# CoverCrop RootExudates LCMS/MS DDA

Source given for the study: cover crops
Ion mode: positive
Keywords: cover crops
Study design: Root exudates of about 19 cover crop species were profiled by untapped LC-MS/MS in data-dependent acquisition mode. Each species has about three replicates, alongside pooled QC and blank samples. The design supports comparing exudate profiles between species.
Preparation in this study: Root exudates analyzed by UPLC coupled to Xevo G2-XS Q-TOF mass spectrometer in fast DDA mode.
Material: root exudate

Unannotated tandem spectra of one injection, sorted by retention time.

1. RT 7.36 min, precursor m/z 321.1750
x: [81.0701,95.0853,95.0908,105.0689,106.0667,107.0856,109.0684,119.0907,123.0771,127.0785,131.0928,135.0787,141.0493,147.1153,149.1483,163.0772,163.1110,171.0891,173.1383,189.1303,193.0948,193.1327,206.1333,221.2117,239.1512,263.1649,264.1673,303.2405]
height: [5,4,4,5,5,7,8,4,4,5,6,4,5,7,4,4,8,5,4,5,4,7,4,4,6,100,17,5]

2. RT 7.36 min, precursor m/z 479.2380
x: [123.0774,181.1344,191.0830,202.1306,205.1346,207.0955,249.1439,265.1846,266.2983,307.1482,334.2128,335.1833,339.2320,351.2139,391.2436,391.2838,419.2358,420.2383,433.2116,433.2701,435.2627,461.2592,461.2884,461.3097,462.2370,462.2618,462.2967,471.3263]
height: [42,41,50,41,89,40,42,46,95,58,52,59,51,57,55,64,70,82,42,100,52,68,79,84,53,58,52,48]

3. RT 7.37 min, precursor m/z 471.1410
x: [121.0298,149.0234,150.0300,171.0491,181.0863,189.0558,190.0589,207.0665,208.0750,247.0955,247.1035,248.0993,265.1084,297.0394,298.0398,298.0557,339.0866,340.0893,355.0817,356.0838,395.1140,413.1244,414.1344,453.2191,453.2769]
height: [4,82,2,3,3,100,11,65,7,11,6,2,10,100,8,2,4,2,81,12,3,11,2,2,2]

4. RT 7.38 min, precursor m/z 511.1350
x: [97.0629,111.0492,132.0845,151.0760,189.0546,207.0658,208.0692,229.0440,229.0562,240.0927,265.1075,266.1155,303.1308,312.2522,327.1730,340.2367,403.2453,412.2223,453.1118,453.1340,462.7466,467.3096,493.3101,493.3333,494.2486,494.2779,494.3098,502.7504]
height: [6,8,6,9,6,20,8,14,15,6,100,9,7,8,7,7,6,6,7,8,11,9,8,7,7,15,9,10]

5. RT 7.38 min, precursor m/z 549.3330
x: [114.0992,123.0837,166.1281,175.1122,177.0990,209.1403,225.1152,249.1061,281.1371,289.1144,297.1487,305.1859,332.1929,359.7357,364.1430,375.2332,391.2195,447.2004,489.2881,491.3044,509.2586,513.3252,531.3300,531.3618,532.3359,532.3627,533.3348,535.4210]
height: [37,100,51,37,49,32,33,47,50,34,87,32,33,37,36,31,45,43,34,39,40,37,64,81,46,52,35,41]

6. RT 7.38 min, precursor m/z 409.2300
x: [81.0695,83.0551,95.0889,107.0881,109.1015,112.1108,123.0795,144.1013,177.1298,230.1305,253.1481,254.1351,263.1725,293.1782,296.2279,321.2399,328.1954,347.2197,350.2052,351.2164,351.2262,352.2179,389.0233,391.2382,391.2495,391.2835,392.2549,409.2271]
height: [7,7,11,14,14,7,14,11,7,7,10,7,7,12,8,10,8,10,7,14,8,8,9,8,14,14,7,100]

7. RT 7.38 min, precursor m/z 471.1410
x: [110.0724,112.1128,123.0847,134.1067,148.1150,149.0259,181.0864,189.0548,190.0599,207.0666,208.0626,208.0749,215.1159,247.0892,247.1070,265.1038,281.0410,297.0402,298.0459,337.0804,339.0911,355.0829,356.0830,383.7454,413.1274,453.2519,454.2566,455.3027]
height: [3,4,4,4,5,99,11,87,10,71,5,8,4,7,8,7,5,100,8,6,4,99,14,4,8,7,5,3]

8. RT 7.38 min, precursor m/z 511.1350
x: [112.1104,123.0871,139.0827,149.0261,151.0797,160.1280,163.1194,207.0650,213.0430,229.0466,233.1517,251.1528,265.1095,266.1133,285.1888,309.6842,341.7361,366.1721,385.3180,389.1522,395.7199,399.2509,449.3043,452.2760,453.1170,484.3103,493.3121,494.3194]
height: [11,16,13,10,16,13,11,32,10,18,12,21,100,21,9,11,12,13,10,10,12,12,11,19,15,10,10,12]

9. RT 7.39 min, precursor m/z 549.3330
x: [112.1161,123.0764,123.0848,139.0727,158.0765,168.1407,179.0403,211.0982,215.1532,278.1876,307.2280,321.1462,357.1374,379.1270,417.2332,420.2755,451.2971,479.2850,487.3007,489.2464,503.2957,505.3274,508.2677,531.2838,531.3651,533.3102]
height: [100,38,26,26,35,38,33,33,40,33,27,27,24,24,24,31,27,26,36,39,38,29,28,24,37,24]

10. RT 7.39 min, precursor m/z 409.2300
x: [95.0869,111.0840,123.0760,124.0843,131.0989,134.0998,137.0986,167.1094,171.1154,193.1394,195.0986,197.0833,219.1480,224.0629,224.1034,251.1360,265.1800,321.2419,337.2222,347.2623,349.2046,351.2079,363.2559,364.2471,364.3072,373.2517,391.2257,391.2496]
height: [32,37,41,37,37,46,100,33,35,34,34,33,36,50,38,51,32,72,35,64,75,45,41,36,35,49,52,78]

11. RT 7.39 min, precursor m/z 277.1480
x: [79.0550,81.0719,89.9134,91.0567,93.0684,93.0743,95.0488,105.0696,107.0853,109.0672,119.0815,119.0881,121.0286,121.0654,121.1028,123.0789,133.1008,139.0703,139.0787,139.1144,145.1033,161.1017,203.1149,219.1360,242.1283,248.1640,259.2052,263.1816]
height: [56,34,24,41,38,48,26,52,31,63,27,36,33,31,100,35,38,31,50,30,26,33,30,50,38,39,26,30]

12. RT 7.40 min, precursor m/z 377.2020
x: [94.0757,95.0893,121.0306,123.0813,133.0974,149.1060,151.1124,162.0945,173.1050,174.1293,215.1583,223.0987,223.1336,237.1096,237.1223,249.1544,289.1583,289.2084,289.2193,291.1375,315.2360,318.2264,319.1883,319.2049,321.2039,359.2200,360.2256,360.2984]
height: [36,67,41,48,34,31,31,40,33,38,34,43,32,39,32,63,39,59,37,36,78,37,100,46,35,81,86,68]

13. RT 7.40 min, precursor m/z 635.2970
x: [112.1139,118.0648,120.0822,146.0599,146.0664,194.1579,195.1567,205.1018,222.1513,223.1637,233.0930,234.0955,234.1047,249.0937,269.1168,270.1205,282.1146,295.0942,323.1451,367.2061,369.1463,396.1588,397.1454,414.1693,415.1726,617.3089,617.3597,635.2971]
height: [5,6,7,66,26,19,4,4,14,3,100,8,4,6,5,3,16,5,5,9,11,6,3,40,8,5,5,17]

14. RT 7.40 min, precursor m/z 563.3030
x: [99.0819,135.1226,149.1007,163.1118,171.0686,229.1261,256.1701,280.1397,333.2121,335.1982,337.2444,361.1799,409.2330,436.2485,436.7251,443.3087,463.2576,475.2624,478.3402,482.2936,499.3520,503.2515,505.3513,545.2673,545.3750,546.2804,546.3365,558.2644]
height: [61,64,59,61,76,67,59,85,62,65,89,93,56,57,68,58,57,74,83,59,67,59,70,67,100,60,66,60]

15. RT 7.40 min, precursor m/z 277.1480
x: [79.0539,81.0715,91.0529,93.0749,95.0905,105.0693,107.0841,109.1021,121.0296,121.0987,123.0486,123.0821,133.1017,137.0945,139.0725,139.0850,139.1071,147.1095,161.0969,161.1367,175.1167,178.1252,201.0457,201.0524,219.1313,222.0362,248.1400,260.1320]
height: [38,45,23,43,57,51,65,39,27,79,36,99,43,27,68,26,24,26,30,31,26,24,45,22,100,30,24,24]

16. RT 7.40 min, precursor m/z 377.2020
x: [97.0658,107.0837,109.1033,143.0863,149.1059,164.0735,191.1053,223.1407,232.1371,249.1609,250.1499,259.1514,261.1418,261.1961,267.1860,278.1966,289.2157,295.2441,303.2008,317.1755,319.1903,319.2061,321.1243,341.2198,359.2249,359.2475,360.2248,360.2404]
height: [22,21,20,17,17,18,17,23,17,17,17,20,18,24,18,21,91,23,24,21,52,27,19,20,100,17,25,22]

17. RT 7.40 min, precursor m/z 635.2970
x: [120.0798,146.0610,147.0645,155.1108,182.0777,194.1479,194.1600,205.0980,222.1496,233.0925,234.0969,249.0900,269.1190,282.1100,282.1269,295.0929,323.1416,367.2009,369.1450,386.1673,396.1386,396.1587,397.1461,414.1671,415.1678,415.1839,489.8480,618.3523]
height: [6,100,6,3,4,4,18,8,9,86,7,10,3,9,4,3,8,9,11,3,3,5,4,33,9,3,5,3]

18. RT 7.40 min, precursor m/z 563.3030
x: [123.0836,158.0649,183.1089,207.1026,209.1174,259.1742,283.1418,293.1347,313.2538,318.2133,330.1392,341.7613,349.1783,364.1069,375.2220,378.6981,380.2813,403.2508,467.3278,478.2808,489.2894,503.2993,503.3127,504.2763,505.3215,545.3072,545.3304,546.3237]
height: [68,52,56,48,65,48,45,47,59,94,42,44,67,55,43,49,45,43,52,49,45,100,60,48,68,78,54,46]

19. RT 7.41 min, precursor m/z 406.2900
x: [79.0544,97.1035,107.0849,112.1164,119.0855,123.0793,123.1194,125.0982,131.0849,145.1009,147.1177,148.1173,153.0932,161.1396,163.1122,233.1574,243.2135,263.1620,271.2108,289.2186,290.2236,319.2205,319.2356,345.2403,349.1939,389.2281,389.2473,406.2926]
height: [11,11,12,12,10,12,10,31,12,14,20,15,13,11,100,11,10,32,10,78,20,24,18,16,9,28,10,9]

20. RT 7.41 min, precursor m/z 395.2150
x: [70.0666,95.0854,95.0941,121.1000,123.0861,133.0999,137.0954,139.0780,153.0574,155.0765,165.0554,172.1282,175.1100,179.1039,193.1236,209.1265,221.1200,223.1384,235.1300,249.1999,254.2128,280.1622,295.0999,337.1999,355.1491,367.2504,377.2804,395.2119]
height: [6,7,5,5,6,12,7,6,5,6,6,5,5,6,33,9,7,5,5,8,100,5,6,8,6,9,5,10]

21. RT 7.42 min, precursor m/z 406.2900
x: [100.1139,107.0856,112.1094,112.1164,119.0881,125.0993,147.1175,148.1143,161.1330,163.1127,195.1077,219.1441,263.1659,289.2105,289.2232,290.2206,301.2162,319.2223,319.2336,345.2414,347.1876,349.1934,349.2084,349.2313,389.2252,389.2383,389.2581,406.2847]
height: [14,24,18,31,15,17,21,13,19,100,13,16,75,50,61,15,14,25,36,44,15,13,14,13,16,22,17,17]

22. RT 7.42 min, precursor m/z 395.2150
x: [97.0698,121.0984,133.1003,147.1183,151.1115,161.0990,189.1430,193.1222,220.1613,221.1140,221.1248,226.0988,249.1630,254.2105,295.1002,298.2471,313.2369,314.2245,333.2468,335.2140,335.2532,337.2418,353.2416,367.2392,377.2413,378.2387,378.2643,378.2945]
height: [9,9,8,11,8,8,8,49,7,9,10,7,8,100,16,8,13,9,13,10,7,8,8,13,17,17,10,9]

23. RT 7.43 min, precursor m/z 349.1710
x: [107.0837,109.1025,121.0680,121.0997,123.0424,123.0811,123.0882,133.1010,135.0869,147.1158,151.0828,159.1233,165.0963,181.1708,189.1292,193.0803,193.0906,205.1214,221.1109,249.1482,251.1271,261.1892,273.1455,289.1892,291.1593,292.1690,305.2189,331.1866]
height: [7,5,5,3,4,3,3,4,4,3,4,7,4,3,5,25,18,4,4,4,4,4,7,6,100,9,6,11]

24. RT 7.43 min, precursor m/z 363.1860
x: [81.0713,93.0668,95.0871,107.0854,119.0857,121.0684,121.1002,123.0854,149.0231,149.0994,195.1451,237.1091,245.1062,263.1465,265.1420,275.1956,275.2132,276.2031,282.1719,301.2070,301.2271,303.1561,304.1651,305.1718,317.2095,345.2066,346.2139,363.1896]
height: [15,9,13,17,12,13,16,30,13,11,10,15,12,9,9,51,47,17,12,16,26,18,11,11,31,100,15,49]

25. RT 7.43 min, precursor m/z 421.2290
x: [109.1108,119.0886,123.0848,125.0910,135.0830,163.1183,175.1576,209.0849,211.1017,235.1372,251.1285,255.1253,258.1445,277.1879,321.2283,333.2136,333.2412,339.2134,340.1905,359.2170,359.2492,359.2633,361.2016,362.2090,363.2181,403.2448,403.3251,404.3409]
height: [36,24,21,20,28,20,25,23,39,21,24,42,40,30,21,66,55,25,23,21,37,46,86,36,31,100,31,24]

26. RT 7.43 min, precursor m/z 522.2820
x: [112.1146,119.0894,123.0767,137.1458,148.1196,169.0899,196.1405,277.2152,290.0467,323.1861,351.2071,367.2003,379.1719,405.3222,409.2617,435.2698,435.2870,461.2939,461.3164,462.2334,463.2684,487.2652,504.3720,505.2489,505.2780,505.3019,513.3095,514.3749]
height: [94,89,47,57,58,50,56,56,48,70,48,47,57,52,50,57,85,57,81,49,47,50,100,52,63,95,55,74]

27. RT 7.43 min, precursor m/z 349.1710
x: [95.0839,105.0723,107.0871,111.0912,116.0220,119.0888,123.0778,124.0462,152.0743,153.0877,161.1008,163.0743,179.0722,188.1244,193.0828,193.0957,194.1032,203.1119,249.1429,273.1570,291.1580,291.1890,292.1565,292.1691,303.2012,303.2480,305.2106,331.1931]
height: [5,10,9,4,4,13,6,4,4,5,4,5,4,5,28,5,4,6,7,4,100,4,9,8,5,7,4,23]

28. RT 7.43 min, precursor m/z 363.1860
x: [95.0892,107.0865,119.0928,121.1026,123.0777,126.0386,133.1072,135.0845,135.1192,137.0997,145.0973,153.0637,162.1334,163.1160,175.1485,179.1090,245.0983,249.2095,251.1327,275.1978,301.2133,302.2121,303.1640,305.1753,317.2098,327.2027,345.2102,346.2047]
height: [15,14,12,14,19,11,21,11,17,12,12,14,17,17,12,12,12,10,16,100,59,11,17,21,29,11,64,26]

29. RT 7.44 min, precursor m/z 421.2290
x: [149.1422,166.1703,179.1075,193.0825,209.0800,221.1181,223.1463,251.1272,275.1697,277.1798,304.1552,319.2247,321.2534,333.2447,335.2295,339.2735,359.2353,359.2643,361.2020,361.2370,363.2145,363.2481,380.2157,403.2238,403.2449,403.3365,404.2520,404.2803]
height: [37,30,34,38,66,30,43,58,58,55,30,30,80,94,44,34,40,96,67,39,100,40,30,77,68,73,47,32]

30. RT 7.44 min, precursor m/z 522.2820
x: [137.0979,151.1095,161.1355,199.1588,227.1412,240.0832,251.1419,253.1418,267.1333,331.0296,351.1808,351.2082,378.2008,380.2279,386.1753,386.2169,405.2166,407.2125,462.2478,465.2137,465.3116,487.2849,487.3586,504.2957,504.3152,505.2854,505.3133,505.3717]
height: [81,62,61,60,58,100,83,65,61,76,71,68,66,67,70,63,65,81,66,85,73,85,75,86,77,86,99,67]

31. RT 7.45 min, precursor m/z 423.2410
x: [93.0689,95.0852,107.0846,112.1108,121.0957,121.1042,123.0455,123.0798,123.1194,133.0984,147.1129,161.1311,177.1631,189.1645,195.1033,203.1754,211.1530,217.2070,253.8787,255.2111,295.2412,296.1472,361.2704,363.2177,365.2321,405.2227,405.2534,423.2450]
height: [8,10,11,31,7,9,6,8,7,9,7,15,8,7,9,7,7,7,8,9,9,8,9,12,7,7,13,100]

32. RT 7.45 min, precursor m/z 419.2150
x: [112.0880,147.1156,173.1348,177.1411,221.1159,224.1505,233.0784,245.1236,249.1157,251.1294,257.1668,261.1401,277.1371,291.1625,305.1607,317.2141,319.2433,331.1906,331.2331,332.2249,337.2402,357.2438,359.2119,361.2074,372.7145,373.2489,376.2886,401.2392]
height: [37,22,22,29,22,21,21,23,34,21,21,26,23,36,24,55,32,46,64,30,24,55,34,35,33,37,22,100]

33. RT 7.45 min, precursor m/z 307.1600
x: [81.0690,93.0695,105.0691,107.0834,109.0660,112.0445,119.0863,121.1006,121.1164,123.0780,123.0846,131.0924,133.1002,137.0945,137.1060,156.0809,157.1013,163.1114,166.1225,173.0698,177.1356,184.1276,187.1534,189.1342,190.1697,243.1550,289.2314,291.1341]
height: [71,77,100,55,66,39,63,72,60,58,39,53,70,47,73,43,50,57,38,54,73,43,39,57,42,39,76,44]

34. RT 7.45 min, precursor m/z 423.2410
x: [95.0900,105.0732,109.1046,112.1093,112.1164,119.0828,123.0785,125.0961,133.1016,159.1190,161.1334,163.1497,168.1117,177.0903,201.1701,235.1280,265.1817,282.1563,291.2428,295.2231,309.1649,361.2593,361.2836,365.1991,382.2131,405.2431,405.2580,405.2749]
height: [43,31,36,56,100,35,77,33,59,55,83,31,38,41,48,37,31,39,33,44,45,51,61,32,67,31,68,52]

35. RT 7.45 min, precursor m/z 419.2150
x: [123.0851,134.0972,177.1304,215.1565,251.1259,261.1494,277.1749,299.1689,315.2027,317.2187,331.2316,333.1530,337.2274,357.2470,359.1769,360.2009,361.1908,361.2054,362.2035,362.2383,375.2982,379.2132,401.2264,401.2424,401.2734,401.2877,402.2088,402.3199]
height: [35,28,36,30,42,26,36,41,33,94,49,27,57,100,37,27,36,30,27,26,36,35,67,45,26,33,33,27]

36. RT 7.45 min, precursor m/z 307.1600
x: [67.0535,81.0682,95.0564,105.0696,105.0756,107.0876,109.0666,109.1029,119.0879,121.1004,121.1126,123.0828,124.0847,135.1258,139.1189,147.1174,151.1155,159.1195,163.1209,170.1140,180.1461,197.1257,210.1221,221.1216,237.1552,268.2042,277.1614,289.1865]
height: [24,18,33,30,48,28,54,32,29,100,28,55,18,17,27,21,32,46,18,44,17,16,21,16,16,17,18,17]

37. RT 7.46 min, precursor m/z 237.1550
x: [67.0552,77.0371,79.0579,83.0495,91.0551,93.0689,95.0860,105.0683,107.0881,109.0638,109.1030,111.0498,111.0818,117.0692,119.0897,121.1018,121.1107,123.0802,131.0877,133.0978,133.1044,137.0975,138.1007,145.0981,151.1114,161.1333,177.1240,179.1490]
height: [11,7,11,6,17,16,37,12,23,6,32,6,6,11,35,47,11,30,9,11,7,100,7,6,12,20,7,8]

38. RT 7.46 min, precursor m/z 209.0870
x: [95.0908,125.0949,164.0852,179.1086,180.1131,180.1215,193.1221,193.1332,194.1315,195.1332]
height: [3,2,2,64,4,2,13,5,100,8]

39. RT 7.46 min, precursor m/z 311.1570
x: [91.0556,93.0692,105.0671,107.0462,107.0844,109.1024,111.0450,121.0956,125.0609,133.1012,135.0414,135.0904,135.1177,136.0764,137.0600,137.1047,153.0554,154.0585,158.1062,181.1245,191.1081,209.1176,210.1221,212.0798,237.1165]
height: [3,2,2,3,2,2,9,3,5,2,3,2,2,2,2,2,19,3,2,4,9,100,9,2,10]

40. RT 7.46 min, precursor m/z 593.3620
x: [123.0825,151.0822,167.1121,186.1578,230.1279,242.1205,278.1193,293.1731,300.1941,305.1840,316.1751,321.1720,330.1746,333.2076,363.2341,372.2390,384.2690,435.2466,437.3008,447.2439,499.3802,531.3239,535.2523,570.2971,575.3200,575.3652,575.4193,576.3574]
height: [59,58,84,63,48,51,49,57,56,77,49,63,63,55,68,57,50,51,58,61,55,54,54,100,65,54,49,74]

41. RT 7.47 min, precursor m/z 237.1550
x: [67.0568,91.0542,93.0694,93.0761,95.0836,95.0896,105.0730,107.0854,109.1021,111.0469,111.0809,119.0857,119.0936,121.1007,123.0810,123.0868,131.0863,133.1048,135.1219,137.0978,138.0992,139.1172,151.1131,159.1173,161.1333,175.1515,177.1289,179.1394]
height: [10,14,13,7,33,18,7,26,39,8,12,22,6,43,17,6,6,21,7,100,7,5,16,7,21,6,7,15]

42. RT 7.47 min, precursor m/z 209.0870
x: [79.0560,81.0691,95.0912,105.0698,105.0777,107.0851,109.1043,119.0822,123.0849,125.0564,136.0919,137.0987,139.0426,166.0781,167.0730,174.1283,179.0709,179.0820,179.1052,180.0950,180.1123,191.1376,193.1220,193.1336,194.1316,195.1118,195.1339,195.1437]
height: [4,2,2,3,3,3,2,3,3,2,3,2,3,3,2,2,3,3,71,2,11,2,11,8,100,3,7,2]

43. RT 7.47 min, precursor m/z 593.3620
x: [109.0644,141.0812,166.1377,175.0433,191.1449,195.1105,210.1405,265.1591,275.1444,279.1640,292.1977,293.1725,321.1794,322.2516,419.2099,421.2350,421.7604,422.2397,433.2654,461.3035,477.8007,490.1577,495.3447,533.2852,553.2019,568.6631,571.7604,576.3240]
height: [52,66,100,45,45,54,53,46,47,47,61,49,49,44,49,44,47,45,45,44,44,53,63,46,59,72,51,47]

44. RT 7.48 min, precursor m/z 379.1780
x: [85.0724,95.0912,107.0885,111.0841,114.0647,121.0651,133.1008,149.0944,162.0935,163.0794,179.1077,190.1293,209.1149,219.0942,224.1568,227.1921,235.1679,278.1405,291.2136,291.2335,293.1502,317.2094,319.1982,321.2040,344.2308,361.1815,361.2106,361.2334]
height: [19,24,33,24,18,20,32,21,20,29,29,21,22,23,18,19,22,18,20,24,56,19,20,100,37,29,25,49]

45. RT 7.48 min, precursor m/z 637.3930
x: [112.1118,133.0698,163.0812,198.1639,272.1657,310.2447,351.1976,394.2216,406.2560,416.2912,417.2355,439.2366,454.3361,474.3140,507.1971,537.2687,556.2886,575.3331,578.3207,588.3445,596.3124,605.4083,616.3890,619.3362,620.3473,620.3776,620.4485,630.3541]
height: [100,72,52,55,100,56,67,91,53,52,72,53,72,59,69,70,69,91,100,83,55,78,71,54,84,88,59,62]

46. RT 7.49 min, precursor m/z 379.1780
x: [93.0752,111.0499,111.0801,121.0993,123.0784,124.1270,127.0787,141.0903,179.1106,217.1606,223.1048,235.1613,275.2051,290.1066,291.1943,291.2261,293.1398,293.1842,297.1176,303.1746,303.2012,317.2088,321.2072,322.2231,361.2190,361.2325,361.2455,361.2684]
height: [38,29,25,39,28,26,28,24,30,39,33,28,32,33,28,77,85,35,40,26,100,36,52,37,38,43,36,35]

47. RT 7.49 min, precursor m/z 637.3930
x: [85.0321,112.1121,127.0755,164.1113,166.0943,215.1800,269.1170,269.1910,349.1925,396.1785,407.2505,426.2120,445.2088,452.3014,491.2797,497.8942,511.8183,522.6256,554.3950,557.3012,559.3417,578.3090,579.3896,593.3369,619.3531,620.2900,620.3304,629.3964]
height: [66,72,41,39,41,44,100,42,47,38,51,43,48,52,43,69,41,40,44,43,48,54,56,66,59,58,45,41]

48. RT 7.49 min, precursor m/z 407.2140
x: [95.0871,107.0892,121.1041,123.0786,123.1159,135.1158,147.1256,173.1347,193.0833,194.1275,206.1361,221.1182,235.1329,251.1277,255.2134,261.1489,263.1704,291.2350,319.2300,323.1609,345.2405,347.2168,349.2024,349.2366,350.2008,361.2363,389.2320,390.2352]
height: [10,14,12,22,9,12,12,17,11,11,12,9,11,9,10,10,30,11,31,17,12,19,61,27,10,14,100,23]

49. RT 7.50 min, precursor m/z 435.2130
x: [107.0865,109.0688,130.0608,193.0860,223.0897,233.1556,234.1500,263.1724,277.1458,287.2076,291.1538,291.1974,307.1576,321.2135,330.2262,347.2191,347.2458,375.2090,375.2311,377.2228,377.2373,417.2156,417.2295,417.2553,417.2709,417.3184,418.2262,418.2864]
height: [38,55,40,40,48,42,47,35,43,53,41,34,40,33,54,40,63,42,67,58,55,66,44,100,55,54,40,33]

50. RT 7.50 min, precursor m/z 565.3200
x: [97.0637,111.0485,112.1113,123.0838,184.0786,198.8850,323.1551,339.2101,383.2296,423.2625,425.2624,434.7253,437.2659,463.2953,463.3458,476.8008,477.2771,483.2872,505.2728,507.3063,508.3409,509.2520,530.2764,533.3072,547.3146,547.4056,548.2910,548.3821]
height: [42,43,79,61,55,51,100,45,65,51,45,71,45,44,51,54,48,94,90,50,72,60,48,43,53,42,50,67]

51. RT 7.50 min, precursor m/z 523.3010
x: [125.0997,137.1031,151.0861,207.1449,214.1312,237.1153,262.1514,263.1717,264.1667,278.1834,282.1716,284.7090,295.1598,309.1617,365.1861,404.2239,405.2361,443.2848,461.3215,463.2738,465.2155,481.0859,483.2624,494.3185,505.2751,505.2973,505.3235,506.3119]
height: [41,51,42,42,44,39,39,88,55,36,49,77,42,48,44,40,80,73,64,83,36,53,100,39,48,69,45,44]
